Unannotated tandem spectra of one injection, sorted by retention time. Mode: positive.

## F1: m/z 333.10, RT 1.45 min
273.8649 <100>
302.9794 <74>
229.9418 <69>
299.8083 <46>
317.7635 <25>
226.7461 <24>
264.8993 <22>
230.8310 <19>
185.8622 <17>
287.0299 <17>
255.9193 <15>
303.9020 <15>
282.0917 <11>
254.8938 <8>
237.9552 <6>
200.0329 <6>
257.8793 <6>
175.9527 <6>
274.8789 <5>
300.9415 <5>
244.0970 <5>
271.2894 <4>

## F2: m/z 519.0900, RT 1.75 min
447.0790 <100>
429.0716 <77>
500.8066 <22>
308.8781 <15>
185.1581 <12>
350.7197 <9>
315.7858 <8>
410.7603 <8>
283.9886 <8>
420.9753 <8>
502.3016 <8>
345.9888 <7>
447.8066 <5>

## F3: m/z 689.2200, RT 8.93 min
311.1108 <100>
671.1543 <80>
647.0570 <59>
328.2133 <58>
672.2402 <33>
490.9677 <28>
669.9445 <26>
654.9636 <17>
193.0803 <17>
532.8789 <14>
504.1462 <13>
267.9874 <12>
210.2408 <12>
293.2472 <11>
267.0472 <9>
529.5876 <5>

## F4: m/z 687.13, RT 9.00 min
669.0829 <100>
530.6868 <23>
627.0204 <14>
419.7919 <4>
429.8068 <4>

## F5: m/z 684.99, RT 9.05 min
667.0280 <100>
528.8386 <31>
625.0029 <10>

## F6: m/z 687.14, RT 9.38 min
669.0975 <100>
530.8228 <27>
668.3333 <11>
626.7598 <9>
529.7637 <7>
666.9756 <5>
429.8655 <4>

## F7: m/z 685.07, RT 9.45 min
667.0577 <100>
528.7460 <19>
666.3235 <13>
359.3855 <12>
358.3752 <11>
568.6658 <6>
625.3496 <6>

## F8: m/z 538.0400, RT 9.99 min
519.0557 <100>
520.0698 <40>
508.1027 <15>
509.0697 <6>

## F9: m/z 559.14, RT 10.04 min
488.0344 <100>
476.0447 <31>
489.0153 <22>
477.0698 <5>

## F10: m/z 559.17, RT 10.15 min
488.0400 <100>
476.0764 <23>
489.0495 <20>

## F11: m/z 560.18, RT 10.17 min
488.0353 <100>
489.0511 <47>
476.0787 <43>
489.9582 <8>
405.1098 <8>
349.1488 <6>
540.8391 <3>

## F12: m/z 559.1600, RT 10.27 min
459.9868 <100>
416.0348 <46>
490.0757 <31>
487.9562 <23>
460.9203 <22>
416.9252 <13>
489.3510 <11>
531.9908 <11>
475.9507 <9>
541.1594 <6>
531.0575 <6>
521.9673 <5>
387.9512 <4>
358.8126 <4>
528.9495 <4>
289.7322 <3>
491.1466 <3>
499.9744 <3>

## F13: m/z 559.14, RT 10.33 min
487.9534 <100>
459.8618 <91>
490.1869 <38>
475.9724 <28>
489.4489 <22>
417.0405 <15>
416.1342 <13>
541.2402 <10>
490.9641 <10>
460.9858 <9>
331.0225 <8>
346.9475 <7>
501.7323 <6>
430.2404 <4>
371.0007 <4>
540.2017 <3>

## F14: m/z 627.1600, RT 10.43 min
479.9247 <100>
435.9036 <90>
544.0474 <51>
480.7959 <8>
554.0454 <8>
432.7405 <8>
544.9270 <5>
435.0502 <4>
474.0112 <4>
462.1002 <3>

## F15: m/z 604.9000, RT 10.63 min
540.0476 <100>
541.0012 <66>
539.0320 <50>
586.8948 <22>
538.2126 <9>
512.8729 <6>
511.9855 <5>
585.9001 <4>
557.5625 <3>

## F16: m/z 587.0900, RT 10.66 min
539.0195 <100>
569.0325 <41>
541.8760 <19>
475.9479 <16>
505.4863 <11>
521.7931 <11>
419.8428 <10>
515.6531 <8>
514.0364 <8>
283.2471 <8>
527.1763 <7>
559.0703 <7>
501.8561 <7>
374.1038 <5>
371.4265 <4>
372.6805 <4>
447.8814 <4>
483.9612 <4>
552.6387 <3>
499.9354 <3>
467.9236 <3>

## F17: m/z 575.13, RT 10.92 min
461.9193 <100>
418.0262 <46>
491.9933 <25>
462.9366 <17>
419.0731 <7>
492.9848 <6>

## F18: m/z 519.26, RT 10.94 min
407.9278 <100>
501.0746 <99>
475.9252 <97>
433.9848 <47>
474.8596 <28>
491.0366 <25>
502.0870 <24>
436.0256 <19>
476.9277 <18>
408.9106 <17>
364.9664 <12>
390.9879 <10>
294.9507 <9>
418.9835 <9>
434.9738 <8>
473.8695 <7>
436.9174 <7>
391.7938 <7>
416.0136 <7>
447.9412 <6>
457.2622 <6>
366.0345 <6>

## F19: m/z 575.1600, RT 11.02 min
461.8986 <100>
417.9653 <50>
462.9606 <22>
492.0203 <22>
418.9795 <12>
493.0558 <4>

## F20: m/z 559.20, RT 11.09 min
488.0239 <100>
475.9639 <53>
531.0942 <52>
515.1741 <44>
489.0096 <38>
444.0303 <26>
532.0496 <23>
541.3643 <21>
516.1246 <14>
477.0936 <11>
486.9960 <11>
540.4182 <6>
445.1738 <5>
497.0632 <4>
523.2260 <4>
430.1129 <4>
471.9431 <3>

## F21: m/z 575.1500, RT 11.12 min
461.9650 <100>
417.9395 <47>
491.9435 <31>
418.9196 <18>
463.0218 <12>
493.1437 <4>
460.9342 <4>
557.0823 <4>
379.0165 <3>

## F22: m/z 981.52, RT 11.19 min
953.3652 <100>
964.2681 <99>
599.2251 <79>
963.2787 <54>
539.1975 <30>
909.2861 <28>
965.2760 <24>
852.3193 <21>
847.2646 <21>
954.3937 <20>
830.2169 <19>
937.5348 <19>
538.3855 <19>
556.1976 <19>
932.2135 <18>
600.1854 <16>
866.2125 <15>
851.4231 <14>
557.1711 <13>
883.4019 <13>
919.4281 <11>
933.1322 <11>

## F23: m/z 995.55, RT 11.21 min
977.3440 <100>
599.1863 <92>
978.3081 <86>
967.2531 <82>
866.2782 <42>
570.1411 <33>
553.1814 <30>
710.1929 <26>
552.1056 <20>
470.0789 <18>
865.5947 <18>
950.9169 <15>
882.4537 <15>
910.2871 <15>
936.1753 <14>
946.1407 <14>
964.3966 <13>
461.8190 <12>
861.2168 <12>
720.1412 <11>
949.9338 <11>
509.1594 <10>

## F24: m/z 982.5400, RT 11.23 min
954.4186 <100>
964.3654 <97>
965.3137 <85>
600.1754 <58>
539.1353 <50>
540.0967 <41>
831.3856 <31>
966.3496 <30>
852.2948 <30>
557.3363 <27>
910.3542 <24>
510.1774 <22>
599.1316 <21>
932.6477 <21>
937.3961 <20>
853.0255 <18>
884.3440 <16>
683.3037 <15>
696.9426 <14>
601.1167 <12>
555.9622 <12>
933.3955 <12>

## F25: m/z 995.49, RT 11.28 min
977.3757 <100>
967.3696 <100>
599.1912 <97>
866.2832 <70>
978.2771 <60>
570.2485 <48>
552.1636 <30>
923.2936 <25>
728.3047 <22>
553.0835 <22>
964.0653 <18>
865.1978 <18>
753.1206 <16>
933.4099 <14>
844.2690 <14>
946.3253 <13>
681.8123 <13>
710.1719 <13>
951.2793 <12>
910.3060 <11>
922.1830 <9>
882.4640 <9>

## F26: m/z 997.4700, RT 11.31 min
979.4459 <100>
980.3057 <50>
969.3234 <48>
868.2252 <48>
601.1868 <24>
552.2737 <21>
866.0225 <20>
867.2344 <16>
689.5530 <15>
953.0249 <12>
672.1091 <12>
554.1794 <12>
285.8947 <11>
855.2195 <11>
534.0375 <11>
452.8784 <11>
924.4612 <10>
862.4274 <10>
710.9531 <10>
470.4689 <9>
539.7083 <9>
536.1523 <9>

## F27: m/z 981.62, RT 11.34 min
599.1849 <100>
963.6584 <81>
852.4050 <44>
953.4125 <43>
830.6609 <41>
522.2809 <27>
949.2123 <27>
729.1609 <26>
769.0515 <26>
965.0425 <24>
910.4181 <23>
795.1702 <22>
932.5494 <18>
951.2258 <16>
919.1570 <16>
571.0627 <15>
881.4434 <15>
706.5404 <14>
651.5956 <14>
890.0946 <13>
529.1003 <12>
715.1998 <11>

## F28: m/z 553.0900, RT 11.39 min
524.9946 <100>
535.0072 <96>
423.9677 <33>
507.0752 <32>
481.0248 <8>
451.9094 <8>
507.9246 <4>

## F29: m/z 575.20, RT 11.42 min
531.0865 <100>
557.0676 <64>
461.9566 <49>
547.1191 <31>
516.1133 <30>
532.1169 <28>
558.1366 <22>
418.0248 <22>
491.9926 <11>
462.8673 <7>
502.9531 <6>
504.1726 <5>
513.1418 <4>
517.0138 <4>
471.9249 <4>
489.0787 <4>

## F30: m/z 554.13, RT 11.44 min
525.0059 <100>
534.9912 <96>
423.9503 <48>
526.0046 <36>
536.0328 <35>
506.9974 <28>
481.0887 <19>
425.0358 <9>
480.4085 <8>
451.9996 <7>
507.9492 <6>
395.9672 <5>
439.8755 <5>
452.9040 <5>
500.9026 <4>
340.8721 <4>

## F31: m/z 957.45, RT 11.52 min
939.2883 <100>
744.3268 <22>
726.3799 <19>
940.3203 <8>
745.3611 <5>

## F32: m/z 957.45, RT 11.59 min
939.3121 <100>
744.3267 <24>
726.3492 <22>
940.2523 <5>
745.3376 <5>

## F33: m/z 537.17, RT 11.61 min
519.0488 <100>
491.0210 <20>
407.9144 <17>
509.0410 <12>
435.9551 <8>
464.9358 <5>
517.8329 <4>
493.0982 <3>

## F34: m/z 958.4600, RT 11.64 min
939.2900 <100>
940.3110 <44>
744.2917 <33>
726.2290 <13>
745.3047 <13>
727.2925 <8>

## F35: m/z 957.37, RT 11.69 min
939.2853 <100>
726.3420 <19>
744.2833 <18>
745.2957 <6>
940.2919 <4>
725.6980 <4>

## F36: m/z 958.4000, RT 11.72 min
939.3199 <100>
940.2676 <71>
744.2507 <26>
726.2644 <13>
745.1466 <10>
727.1724 <7>
938.6724 <3>

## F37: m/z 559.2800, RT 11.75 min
487.9814 <100>
443.9337 <44>
475.9630 <32>
489.0849 <29>
476.9208 <13>
529.9172 <10>
404.6628 <9>
514.9960 <8>
542.3607 <8>
516.0159 <6>
440.1486 <5>
470.1343 <4>
486.1359 <4>
269.0281 <3>

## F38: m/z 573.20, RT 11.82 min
555.0714 <100>
545.1077 <45>
528.9236 <41>
444.5277 <20>
459.8568 <16>
514.6672 <14>
561.8191 <8>
546.0424 <5>

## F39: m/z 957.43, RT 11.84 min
939.2397 <100>
726.3033 <30>
744.2092 <28>
731.1177 <4>
745.2820 <4>
708.3895 <3>
940.3619 <3>
370.0128 <3>

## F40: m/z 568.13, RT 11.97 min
346.8131 <100>
550.4225 <33>

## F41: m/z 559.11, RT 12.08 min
488.0814 <100>
476.0721 <41>
531.1091 <34>
515.1031 <27>
559.1160 <25>
488.9012 <25>
487.4051 <24>
444.3499 <22>
541.0308 <21>
541.8290 <13>
501.0507 <12>
499.8134 <9>
457.9470 <8>
473.9509 <7>
477.1508 <5>
459.8642 <5>
445.3017 <3>

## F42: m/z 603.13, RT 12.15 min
489.8869 <100>
559.0059 <91>
445.9055 <68>
585.0068 <35>
539.1326 <33>
529.3481 <8>
575.0267 <7>
538.2817 <6>
375.2656 <5>

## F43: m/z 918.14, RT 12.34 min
733.1436 <100>
369.8618 <89>
715.2051 <56>
819.0867 <54>
486.7919 <45>
528.8661 <31>
801.1276 <29>
691.8489 <23>
709.7681 <17>
900.1353 <15>
754.9922 <14>
640.1216 <12>
500.8314 <12>
657.9432 <10>
650.0266 <9>
411.6680 <7>
543.6644 <7>
908.1345 <7>
890.1801 <7>
546.9194 <6>
533.0808 <6>
328.7059 <6>

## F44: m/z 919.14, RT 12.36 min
733.0826 <100>
369.9178 <65>
801.1343 <55>
486.9558 <42>
691.8887 <40>
528.9060 <35>
715.1404 <32>
819.1112 <29>
900.0425 <29>
487.8999 <27>
716.0858 <13>
532.8279 <12>
500.8928 <10>
890.2291 <9>
413.8949 <9>
818.4469 <8>
401.8901 <7>
385.7556 <7>
699.6321 <7>
527.7092 <6>
901.1510 <6>
693.0237 <6>

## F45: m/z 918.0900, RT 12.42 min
733.0815 <100>
801.0327 <98>
715.0269 <53>
615.9673 <27>
528.7947 <27>
691.4736 <23>
663.7778 <22>
486.8729 <20>
712.9070 <18>
533.0186 <18>
710.1122 <16>
698.0092 <15>
369.2192 <14>
639.8264 <13>
413.9358 <12>
369.8768 <12>
587.3625 <12>
492.5936 <12>
738.8378 <11>
684.5562 <10>
818.9532 <10>
830.1849 <9>

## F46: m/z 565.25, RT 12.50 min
518.9465 <100>
537.0149 <41>
519.9412 <33>
453.8642 <32>
546.7983 <24>
493.9149 <19>
538.0071 <10>
362.9497 <9>
536.2096 <8>
435.6581 <5>
454.9778 <4>
475.9246 <4>
494.7535 <4>

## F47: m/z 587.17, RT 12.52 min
515.9341 <100>
542.9773 <78>
471.9826 <67>
338.9961 <9>
539.1609 <8>
427.6637 <8>
470.4726 <6>
475.9029 <5>
522.0967 <5>
378.9283 <4>
494.8942 <4>

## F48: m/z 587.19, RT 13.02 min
539.0518 <100>
568.9919 <68>
475.9648 <27>
419.9236 <15>
558.9878 <14>
542.9514 <9>
521.0685 <8>
522.0264 <7>
501.9771 <7>
467.9474 <7>
375.9263 <6>
541.9438 <5>
484.1120 <4>

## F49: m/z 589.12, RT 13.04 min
541.0332 <100>
570.9841 <94>
539.0649 <34>
477.9570 <30>
421.9389 <15>
544.9506 <12>
560.9954 <12>
540.1089 <10>
543.9486 <10>
523.0649 <8>
523.9932 <8>
504.0075 <7>
419.9696 <7>
375.9387 <6>
469.8525 <6>
485.9091 <5>
377.8518 <5>
476.9814 <5>
517.9507 <4>
570.0852 <4>
522.0422 <3>
506.0184 <3>

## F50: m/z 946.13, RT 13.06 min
719.9678 <100>
733.0054 <60>
715.1003 <56>
528.8977 <43>
556.8923 <40>
369.9202 <35>
829.0488 <30>
846.9410 <29>
459.8136 <23>
486.7255 <15>
650.0232 <14>
691.9955 <12>
668.0514 <11>
439.6719 <10>
899.9270 <10>
928.1638 <9>
727.9875 <9>
413.9148 <9>
784.9612 <8>
510.9652 <8>
429.3892 <7>
431.9483 <6>

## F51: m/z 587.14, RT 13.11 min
539.0098 <100>
569.0059 <74>
475.9680 <28>
419.9442 <15>
558.9116 <13>
542.9250 <11>
521.9948 <8>
521.0334 <8>
467.8188 <8>
501.9037 <7>
375.8588 <7>
541.9231 <6>
503.9430 <3>

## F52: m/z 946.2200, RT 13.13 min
733.0210 <100>
715.1512 <50>
829.0326 <43>
719.9266 <40>
369.9299 <36>
556.8459 <26>
847.0078 <24>
486.8822 <22>
928.0293 <15>
529.0098 <15>
532.9131 <13>
650.1001 <9>
459.8585 <8>
668.1185 <6>
737.9015 <5>
918.1233 <5>
441.8860 <4>
439.7227 <4>
714.5020 <4>
782.8229 <3>

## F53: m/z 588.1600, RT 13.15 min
540.0464 <100>
570.0022 <78>
477.0202 <18>
559.9990 <18>
502.8987 <8>
543.0242 <8>
420.7834 <7>
543.9471 <6>
523.0747 <6>
522.0474 <6>
539.1846 <5>
495.7278 <5>
476.2321 <4>
468.8330 <4>
376.6738 <4>

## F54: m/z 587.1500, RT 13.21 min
539.0386 <100>
569.0315 <67>
475.9490 <25>
559.0378 <14>
419.8099 <13>
542.9189 <10>
521.9404 <7>
521.2358 <7>
501.8904 <7>
467.6616 <6>
541.5137 <6>
542.1396 <4>
440.0536 <4>
516.0929 <4>

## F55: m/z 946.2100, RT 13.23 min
733.1849 <100>
829.0537 <76>
719.8806 <63>
487.1050 <53>
369.9537 <45>
927.9747 <42>
847.0455 <31>
715.2000 <30>
528.9832 <28>
556.9484 <23>
918.2682 <21>
455.6577 <21>
459.8843 <19>
728.0332 <18>
592.0625 <18>
685.5586 <18>
818.9310 <16>
731.8458 <15>
792.9066 <15>
279.0852 <13>
612.9460 <11>
871.7621 <10>

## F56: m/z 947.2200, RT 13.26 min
733.0652 <100>
715.3379 <42>
369.8950 <41>
556.7346 <33>
734.2511 <31>
847.0361 <29>
719.5967 <25>
486.7910 <25>
828.8751 <23>
557.9934 <20>
529.0034 <20>
674.5037 <18>
667.5657 <16>
441.3681 <16>
848.1100 <16>
716.2128 <16>
533.0142 <16>
412.8329 <15>
830.1145 <14>
650.9636 <13>
616.2559 <12>
687.1628 <10>

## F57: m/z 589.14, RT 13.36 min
541.0201 <100>
570.9948 <94>
560.9470 <41>
477.9614 <32>
421.9287 <19>
413.9822 <18>
543.8632 <15>
518.0701 <10>
387.4648 <10>
515.9034 <9>
318.9691 <8>
538.9734 <7>
376.7760 <6>
441.9684 <6>
375.6804 <6>
278.8550 <5>
470.6627 <5>
397.9670 <5>
552.8199 <5>
439.8663 <4>
514.9341 <4>
544.9954 <4>

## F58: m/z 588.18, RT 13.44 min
539.9607 <100>
570.0471 <41>
522.1538 <19>
421.0650 <16>
543.8188 <14>
476.9578 <11>
422.9200 <10>
429.0249 <9>
379.8002 <8>
391.9838 <7>
510.0248 <7>
484.9327 <6>
321.0225 <6>
402.8016 <6>
569.2046 <6>
335.7363 <6>
571.0103 <5>
217.8760 <5>
522.8853 <4>
502.5834 <4>
348.9012 <4>
560.1376 <3>

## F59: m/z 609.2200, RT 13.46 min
581.0026 <100>
581.9834 <45>
564.9674 <20>
524.0284 <17>
551.9760 <12>
552.9370 <8>
550.0623 <5>
563.9985 <5>
462.1487 <5>
566.2009 <5>
448.1858 <5>
318.9912 <4>
549.1975 <4>
548.0283 <3>
495.3888 <3>
330.9366 <3>
532.8879 <3>

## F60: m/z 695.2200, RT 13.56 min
538.0564 <100>
582.1549 <48>
336.2133 <10>
490.0544 <7>
538.8567 <7>
582.8158 <5>
580.6685 <4>
595.3949 <3>

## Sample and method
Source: Microcystis aeruginosa
Acquired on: LCQ Classic
Dataset: Microcystis aeruginosa
